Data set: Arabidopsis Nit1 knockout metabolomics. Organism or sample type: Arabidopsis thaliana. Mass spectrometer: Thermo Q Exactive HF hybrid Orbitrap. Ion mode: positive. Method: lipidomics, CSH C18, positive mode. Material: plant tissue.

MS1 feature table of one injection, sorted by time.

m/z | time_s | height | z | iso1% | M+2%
425.802 | 221 | 2.9e6 | 2 | 58 | -
786.575 | 221 | 2.4e6 | 1 | 44 | -
957.556 | 221 | 2.0e6 | 1 | 65 | 17
798.565 | 221 | 1.7e6 | 1 | 47 | -
952.601 | 221 | 1.4e6 | 1 | 54 | -
758.498 | 221 | 1.1e6 | 1 | 51 | 19
840.545 | 221 | 8.6e5 | 1 | 47 | -
806.534 | 221 | 8.1e5 | - | - | -
845.503 | 221 | 7.7e5 | 1 | 42 | -
796.547 | 221 | 6.6e5 | 1 | 51 | -
607.494 | 221 | 6.4e5 | 1 | 45 | -
769.546 | 221 | 5.5e5 | - | - | -
783.480 | 222 | 3.6e6 | 1 | 37 | 14
714.508 | 222 | 8.9e5 | 1 | 48 | -
805.461 | 222 | 8.1e5 | - | - | -
834.551 | 222 | 7.4e5 | 1 | 54 | 50
782.536 | 222 | 7.0e5 | 1 | 54 | -
569.458 | 222 | 6.9e5 | - | - | -
890.589 | 222 | 6.7e5 | 1 | 55 | -
789.508 | 222 | 4.3e5 | - | - | -
395.368 | 222 | 9.1e5 | 1 | 30 | -
763.454 | 222 | 5.4e5 | - | - | -
793.487 | 222 | 5.1e5 | 1 | 37 | -
786.504 | 223 | 1.1e6 | 1 | 72 | -
435.347 | 223 | 8.2e5 | - | - | -
945.556 | 223 | 4.8e6 | 1 | 58 | 21
702.215 | 223 | 4.1e6 | 1 | 53 | 46
409.781 | 223 | 1.8e6 | 2 | 54 | -
885.478 | 223 | 7.3e5 | 1 | 39 | -
734.498 | 223 | 5.3e5 | - | - | -
824.581 | 223 | 4.6e5 | 1 | 42 | -
863.496 | 224 | 3.0e6 | 1 | 53 | 17
401.784 | 224 | 1.4e6 | 2 | 51 | -
814.560 | 224 | 8.4e5 | 1 | 46 | -
599.468 | 224 | 6.7e5 | 1 | 34 | -
492.405 | 224 | 6.0e5 | 1 | 40 | -
845.578 | 224 | 5.1e5 | 1 | 42 | -
812.582 | 224 | 4.9e5 | 1 | 50 | -
730.503 | 225 | 1.6e6 | 1 | 41 | -
403.300 | 225 | 6.7e5 | 1 | 29 | -
857.519 | 225 | 4.1e6 | - | - | -
879.501 | 225 | 2.5e6 | 1 | 46 | 13
567.421 | 225 | 1.1e6 | - | - | -
533.414 | 225 | 6.8e5 | 1 | 45 | -
137.854 | 225 | 4.6e5 | - | - | -
583.437 | 225 | 4.5e5 | - | - | -
767.471 | 226 | 4.9e6 | 1 | 50 | -
772.550 | 226 | 3.7e6 | 1 | 50 | -
337.274 | 226 | 3.2e6 | 1 | 21 | -
306.279 | 226 | 2.2e6 | 1 | 25 | -
860.602 | 226 | 2.1e6 | 1 | 48 | 18
726.508 | 226 | 2.0e6 | 1 | 44 | -
389.135 | 226 | 1.9e6 | 1 | 22 | -
784.512 | 226 | 1.6e6 | 1 | 28 | 6
816.539 | 226 | 1.3e6 | 1 | 44 | -
613.427 | 226 | 1.0e6 | 1 | 35 | -
722.513 | 226 | 9.5e5 | 1 | 47 | -
757.551 | 226 | 9.3e5 | - | - | -
409.329 | 226 | 8.9e5 | - | - | -
667.433 | 226 | 8.7e5 | 1 | 43 | -
519.405 | 226 | 7.5e5 | - | - | -
595.473 | 226 | 7.3e5 | 1 | 48 | -
714.508 | 226 | 6.0e5 | 1 | 34 | -
404.374 | 226 | 5.2e5 | - | - | -
646.445 | 226 | 5.0e5 | - | - | -
789.469 | 226 | 4.9e5 | - | - | -
209.081 | 226 | 4.8e5 | - | - | -
387.347 | 226 | 4.6e5 | - | - | -
808.550 | 226 | 4.2e6 | 1 | 51 | 20
777.526 | 226 | 6.8e5 | 1 | 62 | -
383.368 | 227 | 4.0e6 | 1 | 31 | 4
580.458 | 227 | 3.5e6 | 1 | 39 | 7
585.412 | 227 | 3.0e6 | 1 | 38 | -
404.778 | 227 | 1.8e6 | 2 | 48 | -
820.523 | 227 | 1.4e6 | 1 | 41 | 21
1147.837 | 227 | 6.7e5 | 1 | 79 | -
734.499 | 227 | 6.4e5 | 1 | 49 | -
408.773 | 227 | 6.0e5 | 2 | 46 | -
559.437 | 228 | 2.2e6 | 1 | 39 | 12
766.548 | 228 | 6.8e5 | 1 | 42 | -
796.550 | 228 | 5.7e5 | 1 | 61 | -
545.457 | 228 | 5.1e5 | 1 | 42 | -
506.421 | 228 | 1.4e6 | - | - | -
759.445 | 228 | 9.0e5 | 1 | 41 | -
559.472 | 228 | 6.9e5 | 1 | 53 | -
836.529 | 228 | 6.4e5 | 1 | 76 | -
841.485 | 228 | 4.7e5 | 1 | 68 | -
782.498 | 229 | 2.7e6 | 1 | 43 | -
702.474 | 229 | 1.8e6 | 1 | 47 | 15
957.556 | 229 | 7.4e5 | 1 | 47 | -
804.480 | 229 | 5.6e5 | 1 | 47 | -
760.513 | 229 | 4.5e5 | 1 | 38 | -
770.534 | 229 | 4.4e5 | 1 | 47 | -
615.369 | 229 | 3.1e6 | 1 | 46 | 9
301.141 | 229 | 2.1e6 | 1 | 20 | -
441.298 | 229 | 3.6e6 | 1 | 28 | 2
464.374 | 229 | 2.3e6 | 1 | 30 | 3
219.048 | 229 | 7.4e5 | - | - | -
597.413 | 229 | 6.4e5 | - | - | -
804.540 | 230 | 1.0e6 | 1 | 48 | -
884.556 | 230 | 9.1e5 | 1 | 57 | -
188.127 | 230 | 8.5e5 | - | - | -
188.133 | 230 | 5.9e5 | - | - | -
160.023 | 230 | 5.6e5 | - | - | -
592.457 | 230 | 5.6e5 | 1 | 41 | -
214.074 | 230 | 5.4e5 | - | - | -
463.353 | 230 | 4.5e5 | 1 | 26 | -
131.163 | 231 | 1.2e6 | - | - | -
232.146 | 231 | 5.9e5 | - | - | -
792.564 | 231 | 4.8e6 | 1 | 45 | -
826.597 | 231 | 1.5e6 | 1 | 67 | -
830.554 | 231 | 1.0e6 | 1 | 52 | -
791.541 | 232 | 3.5e6 | - | - | -
834.614 | 232 | 1.8e6 | - | - | -
305.211 | 232 | 1.7e6 | - | - | -
469.280 | 232 | 1.7e6 | - | - | -
128.062 | 232 | 1.3e6 | - | - | -
215.180 | 232 | 1.2e6 | - | - | -
790.552 | 232 | 9.2e5 | - | - | -
309.242 | 232 | 2.0e6 | - | - | -
475.342 | 232 | 2.0e6 | - | - | -
191.886 | 232 | 4.8e5 | - | - | -
146.360 | 233 | 4.3e6 | - | - | -
729.494 | 233 | 4.0e6 | - | - | -
764.147 | 233 | 3.3e6 | - | - | -
146.364 | 233 | 3.1e6 | - | - | -
730.500 | 233 | 3.0e6 | 1 | 51 | -
233.190 | 233 | 2.9e6 | - | - | -
337.274 | 233 | 2.9e6 | - | - | -
776.013 | 233 | 2.1e6 | - | - | -
602.477 | 233 | 2.0e6 | - | - | -
304.210 | 233 | 2.0e6 | - | - | -
353.269 | 233 | 1.8e6 | - | - | -
146.611 | 233 | 1.8e6 | - | - | -
146.614 | 233 | 1.4e6 | - | - | -
597.487 | 233 | 1.4e6 | - | - | -
461.326 | 233 | 9.1e5 | - | - | -
191.882 | 233 | 8.4e5 | - | - | -
395.243 | 233 | 8.2e5 | - | - | -
333.243 | 233 | 2.3e6 | - | - | -
515.374 | 233 | 1.9e6 | - | - | -
261.221 | 233 | 7.7e5 | - | - | -
214.095 | 234 | 1.4e6 | - | - | -
129.070 | 234 | 7.2e5 | - | - | -
806.543 | 234 | 1.5e6 | - | - | -
184.073 | 235 | 2.9e6 | - | - | -
195.138 | 235 | 1.4e6 | - | - | -
775.537 | 236 | 2.6e6 | 1 | 60 | -
238.908 | 237 | 3.3e6 | - | - | -
153.368 | 237 | 1.0e6 | - | - | -
153.372 | 237 | 5.6e5 | - | - | -
239.403 | 237 | 4.6e5 | - | - | -
710.477 | 237 | 2.2e6 | 1 | 47 | -
937.588 | 237 | 9.1e5 | - | - | -
822.566 | 237 | 4.2e6 | 1 | 36 | -
784.549 | 237 | 3.5e6 | - | - | -
826.596 | 237 | 2.9e6 | 1 | 55 | -
793.566 | 237 | 2.1e6 | - | - | -
413.802 | 237 | 1.1e6 | - | - | -
411.786 | 238 | 1.9e6 | 2 | 67 | -
208.631 | 238 | 1.8e6 | - | - | -
591.499 | 238 | 1.6e6 | - | - | -
208.637 | 238 | 1.1e6 | - | - | -
630.510 | 238 | 9.0e5 | 1 | 41 | -
208.882 | 238 | 8.4e5 | - | - | -
350.255 | 238 | 6.5e5 | - | - | -
208.888 | 238 | 5.3e5 | - | - | -
752.532 | 238 | 3.6e6 | 1 | 46 | -
746.496 | 238 | 3.1e6 | - | - | -
830.592 | 238 | 2.0e6 | 1 | 38 | -
789.548 | 238 | 1.8e6 | - | - | -
792.527 | 238 | 1.4e6 | - | - | -
465.262 | 238 | 1.1e6 | - | - | -
725.476 | 239 | 9.1e5 | - | - | -
489.262 | 239 | 7.5e5 | - | - | -
190.125 | 239 | 4.4e6 | 2 | 14 | -
142.865 | 239 | 3.4e6 | - | - | -
190.130 | 239 | 2.9e6 | - | - | -
142.869 | 239 | 2.1e6 | - | - | -
190.375 | 239 | 2.0e6 | - | - | -
311.259 | 239 | 1.5e6 | - | - | -
190.381 | 239 | 1.2e6 | - | - | -
185.868 | 239 | 1.2e6 | - | - | -
507.273 | 239 | 6.0e5 | - | - | -
186.119 | 239 | 4.5e5 | - | - | -
415.225 | 240 | 1.6e6 | - | - | -
143.116 | 240 | 1.3e6 | - | - | -
143.120 | 240 | 8.7e5 | - | - | -
447.251 | 240 | 5.0e5 | - | - | -
765.472 | 240 | 3.4e6 | 1 | 41 | -
185.873 | 240 | 6.3e5 | - | - | -
788.546 | 240 | 4.6e6 | - | - | -
787.524 | 240 | 1.8e6 | - | - | -
808.550 | 240 | 1.2e6 | - | - | -
611.468 | 240 | 6.5e5 | - | - | -
212.884 | 240 | 5.2e5 | - | - | -
424.794 | 241 | 2.8e6 | 2 | 73 | -
608.526 | 241 | 5.0e5 | - | - | -
860.557 | 241 | 5.0e6 | 1 | 55 | 18
366.373 | 241 | 3.7e6 | 1 | 30 | -
